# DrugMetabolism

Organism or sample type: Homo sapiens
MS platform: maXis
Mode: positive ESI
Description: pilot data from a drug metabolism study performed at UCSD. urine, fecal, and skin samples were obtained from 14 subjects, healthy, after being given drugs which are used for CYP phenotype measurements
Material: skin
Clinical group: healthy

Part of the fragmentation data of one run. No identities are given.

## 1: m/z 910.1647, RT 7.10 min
mass | RelativeIntensity
87.037 | 176
99.075 | 126
101.091 | 302
108.082 | 190
115.071 | 298
117.087 | 552
118.091 | 126
137.106 | 418
157.118 | 302
159.138 | 101
166.125 | 103
175.132 | 999
195.151 | 110
204.150 | 242
215.159 | 95
224.170 | 89
233.175 | 631
251.182 | 87
262.192 | 358
271.202 | 143
291.221 | 383
309.221 | 91
320.240 | 186
349.256 | 170
367.268 | 207
425.304 | 184
465.339 | 91
541.394 | 163

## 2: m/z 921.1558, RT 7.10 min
mass | RelativeIntensity
87.036 | 326
101.092 | 269
117.087 | 443
157.119 | 411
175.131 | 603
186.122 | 401
206.138 | 303
233.169 | 264
244.165 | 730
264.180 | 274
273.190 | 787
291.215 | 342
302.210 | 383
387.240 | 323
389.258 | 422
505.337 | 339
563.379 | 507
621.428 | 269
679.462 | 404
680.455 | 310
737.503 | 673
738.509 | 269
795.553 | 632
853.582 | 357
916.629 | 396
917.127 | 999
917.618 | 417
918.124 | 388

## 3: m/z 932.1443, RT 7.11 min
mass | RelativeIntensity
117.088 | 18
118.092 | 9
157.117 | 15
186.121 | 30
235.188 | 9
244.168 | 21
313.198 | 10
360.246 | 12
389.247 | 12
447.305 | 13
561.363 | 11
621.427 | 12
679.461 | 26
737.493 | 15
738.495 | 10
795.524 | 17
796.547 | 18
853.594 | 12
911.625 | 9
912.630 | 10
921.667 | 10
928.664 | 16
929.165 | 131
929.601 | 29
929.673 | 85
930.174 | 62
930.638 | 191
932.147 | 999

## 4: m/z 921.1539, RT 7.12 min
mass | RelativeIntensity
99.076 | 394
117.086 | 590
157.122 | 346
159.139 | 435
175.130 | 414
186.121 | 435
215.143 | 786
233.173 | 416
244.162 | 452
273.188 | 880
302.208 | 999
331.231 | 288
389.251 | 392
447.294 | 472
505.331 | 624
563.376 | 496
564.381 | 271
621.419 | 438
679.456 | 404
680.467 | 329
737.500 | 448
795.544 | 401
796.545 | 300
853.579 | 336
916.630 | 307
917.123 | 888
917.620 | 547
918.131 | 300

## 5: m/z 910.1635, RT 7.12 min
mass | RelativeIntensity
99.076 | 578
101.090 | 250
108.083 | 258
115.071 | 349
117.088 | 656
137.103 | 356
157.120 | 664
159.131 | 212
166.128 | 218
173.114 | 119
175.130 | 957
195.151 | 195
204.155 | 112
217.178 | 125
224.167 | 176
233.174 | 999
251.187 | 133
262.194 | 863
291.218 | 400
291.719 | 142
300.224 | 116
309.232 | 140
320.245 | 161
349.258 | 152
425.311 | 235
465.341 | 138
476.341 | 112
599.439 | 180

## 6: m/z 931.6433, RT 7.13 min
mass | RelativeIntensity
81.028 | 9
99.072 | 13
101.091 | 9
157.118 | 17
186.120 | 12
215.142 | 14
264.183 | 12
273.186 | 14
293.205 | 10
505.345 | 13
551.497 | 9
563.386 | 18
621.417 | 12
652.062 | 9
679.461 | 17
737.503 | 17
853.586 | 9
854.591 | 11
911.630 | 9
921.662 | 11
923.056 | 11
927.723 | 11
928.170 | 26
928.654 | 13
929.170 | 147
929.580 | 20
929.665 | 135
931.643 | 999

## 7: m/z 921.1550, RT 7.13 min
mass | RelativeIntensity
99.076 | 254
115.073 | 341
117.089 | 497
157.117 | 271
166.125 | 239
175.132 | 999
186.121 | 802
215.143 | 318
233.176 | 359
273.188 | 638
302.208 | 598
313.196 | 265
331.230 | 297
360.252 | 340
389.253 | 357
447.292 | 389
505.339 | 331
563.381 | 312
621.415 | 478
679.461 | 425
737.510 | 525
738.503 | 314
795.538 | 594
853.584 | 384
854.592 | 297
911.626 | 452
917.112 | 314
917.621 | 476

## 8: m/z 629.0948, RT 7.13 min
mass | RelativeIntensity
81.027 | 36
97.061 | 49
99.077 | 41
175.089 | 51
188.999 | 41
194.114 | 50
203.091 | 45
212.784 | 37
213.122 | 104
217.102 | 51
231.174 | 37
233.173 | 74
286.860 | 37
302.209 | 49
364.254 | 47
371.236 | 40
425.187 | 38
447.297 | 47
481.231 | 49
487.331 | 46
607.029 | 48
621.419 | 62
625.409 | 43
625.502 | 206
626.498 | 125
627.274 | 43
627.507 | 102
629.093 | 999

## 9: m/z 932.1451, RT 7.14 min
mass | RelativeIntensity
99.077 | 9
117.087 | 13
157.119 | 11
159.131 | 9
174.075 | 7
186.120 | 9
215.135 | 11
273.182 | 10
302.213 | 13
331.226 | 15
389.273 | 8
447.287 | 12
505.342 | 20
506.342 | 8
679.448 | 8
737.517 | 9
795.541 | 11
853.582 | 10
911.640 | 18
915.864 | 9
928.184 | 13
928.639 | 13
929.168 | 84
929.586 | 17
929.664 | 108
930.176 | 58
930.638 | 67
932.145 | 999

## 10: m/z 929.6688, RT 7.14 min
mass | RelativeIntensity
81.025 | 170
99.074 | 246
117.087 | 208
157.100 | 394
186.121 | 318
215.143 | 193
233.166 | 163
273.184 | 534
331.228 | 261
349.267 | 208
447.295 | 390
505.331 | 329
506.325 | 216
563.374 | 189
621.417 | 197
677.440 | 186
679.459 | 382
680.443 | 227
735.481 | 193
737.496 | 431
737.552 | 273
738.492 | 333
777.529 | 148
795.545 | 269
796.553 | 219
853.586 | 348
927.597 | 151
929.668 | 999

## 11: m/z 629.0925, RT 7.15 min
mass | RelativeIntensity
117.088 | 116
175.091 | 57
175.131 | 60
193.774 | 119
194.107 | 72
203.101 | 68
215.136 | 49
227.045 | 49
233.108 | 56
233.170 | 67
262.132 | 84
273.188 | 51
283.264 | 41
290.155 | 73
322.135 | 45
447.301 | 72
474.797 | 44
502.946 | 44
505.335 | 41
506.349 | 55
575.874 | 45
621.415 | 41
625.501 | 157
626.373 | 49
626.449 | 45
626.507 | 183
627.367 | 74
629.098 | 999

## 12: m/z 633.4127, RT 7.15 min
mass | RelativeIntensity
81.028 | 230
118.091 | 223
151.078 | 209
166.134 | 270
175.131 | 560
190.991 | 270
204.092 | 203
232.801 | 243
249.066 | 209
261.135 | 398
283.266 | 783
289.160 | 250
307.105 | 601
331.204 | 270
389.243 | 203
399.305 | 203
476.798 | 236
482.246 | 203
503.312 | 216
505.339 | 385
563.376 | 223
622.424 | 358
629.111 | 236
629.774 | 472
630.074 | 230
630.112 | 358
630.461 | 216
633.414 | 999

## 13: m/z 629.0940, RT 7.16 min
mass | RelativeIntensity
87.040 | 48
115.072 | 45
117.088 | 117
155.075 | 101
157.105 | 53
166.130 | 43
194.770 | 39
213.117 | 56
213.790 | 47
215.138 | 55
233.130 | 71
233.172 | 110
244.169 | 75
247.825 | 43
261.141 | 82
262.134 | 63
271.159 | 50
273.186 | 53
319.174 | 39
328.687 | 38
358.198 | 61
387.226 | 58
414.756 | 43
415.750 | 49
566.281 | 40
625.493 | 111
626.513 | 47
629.093 | 999

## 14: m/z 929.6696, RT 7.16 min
mass | RelativeIntensity
115.071 | 103
117.086 | 98
157.102 | 162
159.131 | 74
175.131 | 122
186.120 | 101
233.169 | 122
244.156 | 67
309.227 | 74
387.231 | 74
389.257 | 142
439.027 | 62
447.286 | 79
448.296 | 67
505.332 | 98
506.327 | 69
563.376 | 120
621.415 | 61
622.420 | 88
737.497 | 150
738.507 | 66
795.537 | 300
853.563 | 101
853.667 | 66
911.616 | 137
926.694 | 86
927.209 | 78
929.664 | 999

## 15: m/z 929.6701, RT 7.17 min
mass | RelativeIntensity
101.091 | 127
117.089 | 245
157.100 | 132
157.119 | 89
159.137 | 74
186.122 | 146
215.140 | 261
271.162 | 74
273.182 | 181
389.248 | 96
445.266 | 72
447.806 | 99
505.351 | 121
563.382 | 121
621.425 | 184
622.416 | 117
679.461 | 285
737.500 | 231
795.542 | 220
853.597 | 74
854.604 | 101
911.620 | 126
922.181 | 74
926.826 | 72
927.171 | 75
927.683 | 87
928.165 | 70
929.669 | 999

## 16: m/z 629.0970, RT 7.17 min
mass | RelativeIntensity
99.078 | 88
101.095 | 69
108.079 | 40
117.086 | 57
155.070 | 37
166.128 | 41
175.066 | 35
203.097 | 63
207.037 | 36
214.125 | 36
244.171 | 60
247.832 | 45
249.060 | 59
261.134 | 36
263.129 | 43
302.206 | 55
302.708 | 34
305.105 | 40
329.690 | 36
348.197 | 44
349.258 | 41
387.222 | 47
425.317 | 45
505.334 | 48
598.303 | 38
621.428 | 40
625.515 | 42
629.096 | 999

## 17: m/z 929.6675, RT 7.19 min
mass | RelativeIntensity
117.084 | 88
177.116 | 117
186.125 | 173
215.142 | 220
216.140 | 110
244.164 | 157
264.178 | 119
302.702 | 85
331.211 | 94
371.090 | 81
389.251 | 94
446.307 | 81
447.291 | 211
479.289 | 97
505.351 | 130
546.485 | 88
563.382 | 314
621.408 | 141
679.456 | 225
702.957 | 85
726.022 | 99
737.500 | 153
738.485 | 85
796.552 | 184
853.588 | 168
854.607 | 121
911.633 | 81
929.669 | 999

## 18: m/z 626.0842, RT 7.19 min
mass | RelativeIntensity
540.003 | 29
541.006 | 40
622.027 | 174
623.031 | 999
623.522 | 24
624.035 | 170

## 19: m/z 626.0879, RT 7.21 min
mass | RelativeIntensity
477.987 | 30
540.010 | 23
541.010 | 53
622.030 | 183
623.032 | 999
624.036 | 195

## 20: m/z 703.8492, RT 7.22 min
mass | RelativeIntensity
101.090 | 161
108.078 | 170
115.071 | 212
117.088 | 543
137.104 | 272
166.123 | 108
167.050 | 96
173.112 | 207
175.128 | 427
181.162 | 93
204.152 | 127
205.104 | 99
215.179 | 96
225.059 | 91
233.174 | 272
291.214 | 144
365.134 | 999
366.139 | 317
367.139 | 91
407.308 | 93
503.370 | 93
509.439 | 88
549.466 | 96
578.044 | 85
598.285 | 85
660.099 | 93
677.975 | 91
687.460 | 93

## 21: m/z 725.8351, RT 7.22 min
mass | RelativeIntensity
87.021 | 96
87.042 | 73
117.089 | 226
155.078 | 78
175.129 | 139
186.122 | 98
247.834 | 65
248.166 | 60
261.134 | 63
283.264 | 60
291.155 | 78
329.188 | 60
409.256 | 63
438.289 | 61
482.277 | 58
551.330 | 106
577.515 | 78
583.892 | 73
607.392 | 219
608.391 | 61
661.948 | 66
662.938 | 56
663.451 | 349
664.466 | 128
665.473 | 103
685.428 | 63
723.475 | 120
725.826 | 999

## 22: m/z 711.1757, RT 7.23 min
mass | RelativeIntensity
108.082 | 544
115.071 | 179
117.087 | 508
157.119 | 136
175.131 | 282
186.122 | 252
195.150 | 256
195.803 | 315
206.138 | 272
234.178 | 156
244.161 | 139
273.193 | 199
302.206 | 129
311.193 | 143
317.891 | 202
340.009 | 156
349.259 | 136
365.140 | 544
366.137 | 787
367.145 | 183
447.296 | 222
485.847 | 136
505.327 | 322
679.459 | 129
708.437 | 133
708.581 | 232
709.470 | 999
709.576 | 202

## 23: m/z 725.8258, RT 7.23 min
mass | RelativeIntensity
99.075 | 93
117.088 | 157
157.119 | 71
175.128 | 83
176.133 | 89
213.778 | 79
233.178 | 186
251.807 | 81
261.140 | 109
309.282 | 101
380.254 | 125
415.248 | 81
438.292 | 192
442.337 | 75
483.050 | 71
495.263 | 73
607.393 | 159
608.400 | 111
609.404 | 73
620.878 | 81
657.475 | 93
663.436 | 248
664.480 | 174
679.459 | 101
685.420 | 119
723.491 | 115
724.184 | 71
725.831 | 999

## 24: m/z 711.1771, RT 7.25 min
mass | RelativeIntensity
99.077 | 160
108.081 | 223
117.085 | 263
137.104 | 179
175.130 | 179
195.148 | 221
196.136 | 126
204.151 | 116
233.175 | 237
234.183 | 145
234.832 | 137
235.172 | 110
273.187 | 97
291.215 | 121
365.135 | 959
366.140 | 252
367.107 | 124
401.284 | 108
421.109 | 116
447.298 | 150
491.178 | 118
505.337 | 239
679.453 | 176
707.504 | 103
707.567 | 263
708.516 | 131
709.458 | 999
709.569 | 179

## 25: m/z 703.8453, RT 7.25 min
mass | RelativeIntensity
87.039 | 190
99.080 | 119
108.081 | 249
115.074 | 220
117.088 | 448
118.088 | 144
133.081 | 112
137.104 | 78
166.126 | 178
175.128 | 489
176.133 | 80
183.172 | 94
204.153 | 85
232.158 | 71
233.171 | 300
283.092 | 78
284.969 | 73
291.210 | 89
297.291 | 75
303.217 | 103
309.273 | 107
349.256 | 117
350.020 | 75
365.136 | 999
366.135 | 137
407.260 | 71
421.966 | 78
644.375 | 85

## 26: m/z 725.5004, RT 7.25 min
mass | RelativeIntensity
108.080 | 190
115.073 | 190
175.131 | 236
182.113 | 136
214.106 | 186
215.152 | 140
219.056 | 136
232.126 | 190
259.852 | 190
299.260 | 129
325.225 | 129
407.302 | 133
409.269 | 247
415.237 | 179
438.290 | 236
467.319 | 222
495.276 | 193
503.806 | 147
551.327 | 322
607.396 | 408
608.396 | 236
610.405 | 143
663.457 | 587
664.463 | 236
685.437 | 158
723.486 | 261
723.829 | 143
725.495 | 999

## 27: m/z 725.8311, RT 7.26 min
mass | RelativeIntensity
115.066 | 70
117.088 | 101
157.126 | 46
175.128 | 56
215.136 | 66
244.161 | 71
251.816 | 65
271.836 | 41
290.155 | 58
325.211 | 55
344.898 | 46
357.211 | 41
384.265 | 43
438.797 | 53
441.206 | 46
495.255 | 108
551.326 | 58
607.395 | 101
608.403 | 56
657.513 | 48
663.446 | 264
664.459 | 148
665.457 | 106
720.616 | 47
723.476 | 142
723.843 | 146
724.146 | 49
725.831 | 999

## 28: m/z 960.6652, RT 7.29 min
mass | RelativeIntensity
117.086 | 37
173.981 | 34
175.120 | 40
185.115 | 47
217.086 | 42
233.173 | 31
255.154 | 42
262.209 | 51
296.157 | 43
302.209 | 57
316.196 | 36
360.235 | 34
449.101 | 35
518.871 | 37
560.909 | 33
568.430 | 39
743.470 | 34
777.295 | 40
796.547 | 41
853.591 | 39
854.569 | 55
957.180 | 55
957.685 | 97
958.119 | 48
958.184 | 160
958.673 | 87
958.921 | 34
960.659 | 999

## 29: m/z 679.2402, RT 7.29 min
mass | RelativeIntensity
172.967 | 20
276.114 | 20
319.108 | 20
337.103 | 506
338.104 | 139
365.137 | 999
365.255 | 20
366.138 | 259
367.136 | 20
512.031 | 24

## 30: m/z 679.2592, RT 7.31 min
mass | RelativeIntensity
193.082 | 23
280.300 | 24
335.148 | 21
337.104 | 387
338.111 | 165
365.137 | 999
366.143 | 212
367.142 | 22
512.361 | 23

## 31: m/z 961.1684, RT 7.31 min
mass | RelativeIntensity
135.073 | 35
141.088 | 50
175.133 | 53
186.127 | 39
199.795 | 44
213.089 | 40
230.973 | 35
273.184 | 37
298.840 | 39
352.260 | 53
427.298 | 42
510.482 | 42
534.375 | 49
561.367 | 55
563.369 | 55
565.937 | 43
621.426 | 43
671.952 | 36
679.467 | 54
835.590 | 46
853.598 | 40
899.054 | 40
957.518 | 42
957.672 | 43
958.200 | 44
958.698 | 89
959.659 | 559
961.163 | 999

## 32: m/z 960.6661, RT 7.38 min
mass | RelativeIntensity
115.056 | 13
147.099 | 14
188.955 | 12
204.028 | 15
225.047 | 13
261.141 | 19
270.090 | 11
283.305 | 13
364.000 | 11
389.245 | 13
415.286 | 13
441.932 | 11
447.291 | 16
478.260 | 13
503.318 | 13
514.335 | 12
515.823 | 12
563.888 | 13
680.485 | 13
728.816 | 12
737.510 | 12
795.556 | 12
796.557 | 19
900.346 | 11
953.980 | 14
958.202 | 48
958.688 | 66
960.665 | 999

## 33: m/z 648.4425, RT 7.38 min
mass | RelativeIntensity
108.082 | 36
155.078 | 22
174.070 | 40
175.133 | 31
193.773 | 22
195.103 | 22
203.097 | 21
233.170 | 36
247.829 | 34
248.175 | 23
249.057 | 25
253.110 | 25
261.134 | 25
290.160 | 27
337.104 | 999
338.110 | 131
339.108 | 33
364.243 | 22
438.292 | 93
445.292 | 22
447.302 | 30
505.345 | 47
560.376 | 21
563.381 | 31
564.417 | 23
618.993 | 21
645.447 | 21
648.442 | 617

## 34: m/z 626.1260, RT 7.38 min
mass | RelativeIntensity
108.080 | 48
115.072 | 28
117.087 | 118
137.102 | 33
166.124 | 23
175.134 | 51
195.149 | 21
204.152 | 36
233.176 | 41
246.924 | 23
287.951 | 28
349.263 | 24
394.975 | 23
413.976 | 21
455.992 | 23
476.999 | 30
478.988 | 33
540.003 | 25
541.006 | 76
622.025 | 151
623.032 | 999
624.034 | 220

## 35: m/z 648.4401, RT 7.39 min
mass | RelativeIntensity
117.089 | 37
174.069 | 24
209.028 | 25
233.110 | 29
251.809 | 22
286.853 | 20
337.104 | 999
338.108 | 129
448.302 | 21
648.441 | 607

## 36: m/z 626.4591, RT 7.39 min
mass | RelativeIntensity
87.041 | 33
99.074 | 39
108.081 | 105
115.072 | 38
117.088 | 155
135.100 | 37
137.104 | 86
157.120 | 31
166.126 | 41
175.131 | 142
204.976 | 41
233.172 | 78
245.933 | 60
250.911 | 29
254.927 | 32
269.941 | 48
274.933 | 71
291.229 | 33
291.938 | 31
331.955 | 33
425.308 | 40
540.011 | 34
541.012 | 117
542.014 | 32
559.020 | 58
622.031 | 67
623.031 | 999
624.033 | 230

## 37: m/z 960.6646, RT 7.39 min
mass | RelativeIntensity
115.076 | 11
199.131 | 10
225.041 | 17
332.236 | 12
349.066 | 13
389.252 | 22
437.110 | 12
499.293 | 11
617.163 | 17
621.412 | 19
679.458 | 31
680.480 | 11
737.510 | 13
738.522 | 11
795.455 | 10
796.543 | 12
796.573 | 16
854.589 | 12
874.320 | 11
880.334 | 11
916.744 | 15
922.999 | 11
956.705 | 11
956.994 | 12
957.198 | 12
958.211 | 28
958.691 | 77
960.663 | 999

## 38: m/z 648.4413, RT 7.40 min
mass | RelativeIntensity
99.079 | 26
117.087 | 35
166.127 | 21
175.132 | 29
233.172 | 45
331.215 | 26
337.104 | 999
338.108 | 80
365.146 | 22
505.332 | 22
648.440 | 660

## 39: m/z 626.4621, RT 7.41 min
mass | RelativeIntensity
99.076 | 37
101.090 | 36
108.081 | 88
115.070 | 72
117.087 | 111
137.103 | 58
157.120 | 30
166.124 | 56
175.131 | 76
195.144 | 21
204.154 | 21
233.172 | 139
243.940 | 23
245.936 | 38
247.932 | 23
250.912 | 35
288.947 | 40
349.256 | 22
351.958 | 24
367.271 | 21
393.967 | 26
407.301 | 20
540.011 | 22
541.011 | 62
622.029 | 25
623.032 | 999
624.034 | 221

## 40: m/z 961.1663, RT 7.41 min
mass | RelativeIntensity
117.085 | 11
166.126 | 11
188.996 | 9
209.077 | 10
281.174 | 10
331.223 | 19
519.286 | 10
525.004 | 15
619.037 | 11
621.420 | 19
650.765 | 11
670.886 | 10
678.432 | 9
679.464 | 15
737.501 | 11
737.834 | 13
795.551 | 9
796.554 | 17
835.568 | 12
853.604 | 14
854.593 | 11
864.977 | 14
957.579 | 13
958.181 | 42
958.690 | 57
959.186 | 21
959.637 | 26
961.164 | 999

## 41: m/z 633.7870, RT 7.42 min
mass | RelativeIntensity
81.025 | 266
87.038 | 289
99.077 | 328
101.091 | 422
108.081 | 669
115.072 | 297
117.087 | 999
137.101 | 733
157.100 | 183
157.122 | 425
166.123 | 760
175.132 | 838
186.123 | 533
195.146 | 405
195.803 | 361
196.137 | 339
206.144 | 214
215.146 | 372
233.173 | 402
234.831 | 222
244.167 | 205
253.846 | 486
291.223 | 205
389.250 | 239
447.292 | 200
483.356 | 233
505.336 | 219
563.372 | 233

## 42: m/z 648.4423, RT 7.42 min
mass | RelativeIntensity
99.072 | 31
117.088 | 55
137.104 | 48
163.962 | 20
175.130 | 60
263.071 | 20
337.104 | 974
338.105 | 138
364.251 | 23
380.244 | 23
389.234 | 23
438.290 | 35
467.312 | 21
483.346 | 20
497.325 | 24
546.385 | 20
551.867 | 24
563.369 | 23
600.315 | 26
621.427 | 25
633.683 | 34
643.129 | 27
648.441 | 999

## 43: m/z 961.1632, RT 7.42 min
mass | RelativeIntensity
262.192 | 11
271.153 | 9
293.200 | 8
299.057 | 9
302.211 | 9
308.293 | 9
337.098 | 9
389.262 | 16
447.802 | 9
621.428 | 20
622.419 | 12
679.452 | 11
737.502 | 8
795.529 | 9
796.569 | 7
797.553 | 10
814.858 | 10
852.121 | 9
874.572 | 9
949.828 | 8
958.201 | 30
958.703 | 30
958.780 | 11
958.857 | 9
959.196 | 10
959.228 | 12
959.642 | 24
961.166 | 999

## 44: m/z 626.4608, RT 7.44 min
mass | RelativeIntensity
99.079 | 31
108.084 | 72
115.073 | 31
117.086 | 183
137.099 | 45
159.142 | 26
166.124 | 70
175.131 | 134
204.153 | 27
212.912 | 27
231.160 | 30
233.172 | 61
245.932 | 48
247.931 | 43
248.918 | 26
267.942 | 27
270.930 | 28
287.951 | 37
331.951 | 29
393.971 | 31
413.993 | 31
477.992 | 28
478.999 | 53
541.014 | 73
559.026 | 51
622.034 | 93
623.033 | 999
624.034 | 292

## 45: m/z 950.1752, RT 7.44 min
mass | RelativeIntensity
99.078 | 289
117.087 | 749
157.119 | 276
175.132 | 373
186.122 | 470
215.147 | 435
233.169 | 373
244.163 | 850
273.187 | 691
302.207 | 999
302.704 | 324
331.230 | 623
331.732 | 234
389.258 | 438
418.293 | 334
447.299 | 321
505.338 | 580
563.380 | 500
621.414 | 681
679.466 | 753
680.473 | 237
737.501 | 551
738.510 | 269
795.541 | 292
796.531 | 367
853.577 | 477
854.583 | 396
912.628 | 266

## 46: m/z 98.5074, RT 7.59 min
mass | RelativeIntensity
77.993 | 70
80.969 | 57
86.999 | 999
90.943 | 32
95.003 | 53
96.005 | 604
